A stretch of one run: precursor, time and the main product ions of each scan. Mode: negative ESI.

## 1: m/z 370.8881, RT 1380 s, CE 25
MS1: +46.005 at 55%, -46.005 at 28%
ProductMz | Intensity
----- | -----
85.022 | 15
166.924 | 100
174.956 | 50
234.913 | 31

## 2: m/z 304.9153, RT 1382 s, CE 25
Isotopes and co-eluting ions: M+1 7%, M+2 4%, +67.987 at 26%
ProductMz | Intensity
----- | -----
146.961 | 17
174.956 | 100
304.916 | 4

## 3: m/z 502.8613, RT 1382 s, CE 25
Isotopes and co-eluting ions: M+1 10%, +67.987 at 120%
ProductMz | Intensity
----- | -----
174.956 | 48
270.232 | 4
276.918 | 3
278.915 | 4
291.238 | 3
304.915 | 100
434.877 | 12
470.744 | 3

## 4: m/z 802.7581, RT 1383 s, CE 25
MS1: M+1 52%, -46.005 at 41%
ProductMz | Intensity
----- | -----
75.431 | 59
96.486 | 65
97.192 | 63
101.315 | 66
112.985 | 100
264.340 | 61
446.848 | 78
601.557 | 67

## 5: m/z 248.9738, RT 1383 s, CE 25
ProductMz | Intensity
----- | -----
112.985 | 74
180.910 | 42
180.972 | 2
198.921 | 4
248.974 | 100

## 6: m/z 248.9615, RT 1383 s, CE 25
ProductMz | Intensity
----- | -----
112.985 | 100
180.910 | 59
180.973 | 3
198.922 | 7
213.968 | 4

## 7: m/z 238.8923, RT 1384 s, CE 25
ProductMz | Intensity
----- | -----
102.956 | 100
112.985 | 9
136.863 | 8
158.925 | 12
170.882 | 40
180.912 | 16
192.955 | 9
213.757 | 12
238.894 | 89

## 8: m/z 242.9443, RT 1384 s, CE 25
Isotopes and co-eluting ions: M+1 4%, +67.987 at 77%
ProductMz | Intensity
----- | -----
146.961 | 24
174.956 | 100

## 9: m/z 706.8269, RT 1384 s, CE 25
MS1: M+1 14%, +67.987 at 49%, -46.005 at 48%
ProductMz | Intensity
----- | -----
102.956 | 8
112.985 | 19
174.956 | 21
301.910 | 11
304.915 | 100
434.874 | 85

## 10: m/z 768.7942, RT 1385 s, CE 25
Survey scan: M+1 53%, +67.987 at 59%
ProductMz | Intensity
----- | -----
112.985 | 45
174.956 | 51
215.058 | 65
278.082 | 25
304.915 | 100
399.837 | 26
434.875 | 54
449.304 | 27
564.829 | 41
585.524 | 25

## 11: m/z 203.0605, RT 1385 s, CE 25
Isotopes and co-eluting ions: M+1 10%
ProductMz | Intensity
----- | -----
114.938 | 6
118.966 | 9
146.961 | 2
156.999 | 3
158.997 | 4
161.013 | 100
201.044 | 3
203.060 | 22

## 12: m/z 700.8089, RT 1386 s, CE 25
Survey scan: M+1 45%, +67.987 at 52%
ProductMz | Intensity
----- | -----
102.956 | 18
112.985 | 45
170.199 | 13
174.956 | 43
213.908 | 22
213.929 | 28
304.914 | 100
349.374 | 15
434.875 | 50
564.833 | 29

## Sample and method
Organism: Homo sapiens
Mass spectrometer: ABI Sciex 6600 TripleTOF
Study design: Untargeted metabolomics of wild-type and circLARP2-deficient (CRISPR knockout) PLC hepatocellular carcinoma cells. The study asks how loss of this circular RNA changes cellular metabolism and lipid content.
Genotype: wild type
Strain: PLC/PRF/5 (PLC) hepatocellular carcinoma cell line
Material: Cultured cells
This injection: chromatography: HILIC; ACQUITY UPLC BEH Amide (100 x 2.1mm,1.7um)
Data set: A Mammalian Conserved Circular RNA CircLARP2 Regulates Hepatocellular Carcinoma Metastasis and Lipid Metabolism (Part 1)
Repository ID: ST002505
